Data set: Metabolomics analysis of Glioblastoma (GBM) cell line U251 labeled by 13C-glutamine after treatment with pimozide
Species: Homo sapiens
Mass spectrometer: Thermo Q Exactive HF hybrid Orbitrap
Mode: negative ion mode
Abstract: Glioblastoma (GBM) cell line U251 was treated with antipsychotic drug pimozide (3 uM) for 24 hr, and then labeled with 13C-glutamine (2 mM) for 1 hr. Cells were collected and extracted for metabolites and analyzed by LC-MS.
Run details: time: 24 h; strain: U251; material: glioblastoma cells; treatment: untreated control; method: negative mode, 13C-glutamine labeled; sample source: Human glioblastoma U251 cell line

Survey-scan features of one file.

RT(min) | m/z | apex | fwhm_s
1.05 | 676.511 | 4.4e5 | 1
1.05 | 508.623 | 4.2e5 | 1
1.05 | 796.420 | 4.2e5 | 1
1.05 | 456.698 | 4.2e5 | 1
1.05 | 514.612 | 4.0e5 | 2
1.05 | 350.786 | 4.0e5 | 1
1.05 | 536.576 | 3.8e5 | 2
1.05 | 478.618 | 3.6e5 | 2
1.05 | 510.620 | 3.4e5 | 1
1.05 | 522.641 | 2.1e5 | 2
1.05 | 368.756 | 2.0e5 | 2
1.05 | 338.713 | 1.8e5 | 1
1.05 | 464.690 | 1.7e5 | 1
1.05 | 412.741 | 1.5e5 | 2
1.05 | 112.896 | 1.3e6 | 3
1.05 | 390.756 | 9.4e5 | 2
1.05 | 386.760 | 9.0e5 | 2
1.05 | 398.695 | 8.6e5 | 2
1.05 | 235.965 | 6.4e5 | 2
1.05 | 274.839 | 6.3e5 | 2
1.05 | 467.799 | 3.8e5 | 2
1.05 | 528.656 | 3.7e5 | 1
1.05 | 365.823 | 3.6e5 | 2
1.05 | 508.668 | 2.5e5 | 2
1.05 | 297.883 | 2.3e5 | 2
1.05 | 597.656 | 2.1e5 | 1
1.05 | 468.701 | 1.6e5 | 2
1.05 | 166.860 | 1.3e6 | 2
1.05 | 178.007 | 1.1e6 | 2
1.05 | 170.855 | 6.1e5 | 2
1.05 | 344.778 | 4.9e5 | 2
1.05 | 506.672 | 4.1e5 | 2
1.05 | 599.653 | 2.7e5 | 1
1.05 | 348.772 | 2.2e5 | 2
1.05 | 133.989 | 2.1e5 | 1
1.05 | 407.989 | 1.6e5 | 2
1.06 | 228.813 | 1.2e6 | 2
1.06 | 247.908 | 7.9e5 | 3
1.06 | 346.775 | 7.9e5 | 2
1.06 | 94.018 | 7.2e5 | 2
